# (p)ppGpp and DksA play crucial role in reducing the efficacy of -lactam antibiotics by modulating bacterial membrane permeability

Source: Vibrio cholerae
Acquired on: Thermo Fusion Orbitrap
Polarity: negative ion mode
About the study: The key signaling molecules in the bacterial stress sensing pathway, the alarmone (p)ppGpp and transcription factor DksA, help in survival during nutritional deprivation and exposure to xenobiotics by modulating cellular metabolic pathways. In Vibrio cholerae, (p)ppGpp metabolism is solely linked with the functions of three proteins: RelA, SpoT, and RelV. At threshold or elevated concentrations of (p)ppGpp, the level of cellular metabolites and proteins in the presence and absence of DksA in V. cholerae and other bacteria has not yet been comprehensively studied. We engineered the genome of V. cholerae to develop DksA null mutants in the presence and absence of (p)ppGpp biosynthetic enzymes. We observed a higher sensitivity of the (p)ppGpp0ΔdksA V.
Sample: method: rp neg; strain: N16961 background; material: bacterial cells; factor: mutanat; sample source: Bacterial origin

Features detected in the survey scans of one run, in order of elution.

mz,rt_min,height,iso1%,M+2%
117.0192,13.65,3.3e4,-,-
146.9385,13.65,3.3e4,-,-
314.9529,13.65,3.8e3,-,-
565.0481,13.65,3.1e3,-,-
121.9044,13.65,2.6e3,-,-
116.0351,13.71,2.9e4,-,-
153.8685,13.71,3.6e3,-,-
126.8808,13.71,3.5e3,-,-
164.0353,13.71,2.5e3,-,-
318.9297,13.74,4.9e3,-,-
367.9067,13.74,4.5e3,-,-
227.9668,13.74,3.8e3,-,-
211.9466,13.74,3.2e3,-,-
246.8645,13.74,3.1e3,-,-
90.9524,13.74,3.1e3,-,-
365.8837,13.77,4.6e3,-,-
199.0975,13.77,4.1e3,-,-
282.8412,13.77,3.5e3,-,-
361.8724,13.77,2.9e3,-,-
179.0349,13.80,4.2e3,-,-
155.0349,13.86,3.0e3,-,-
112.9991,13.89,1.8e4,-,-
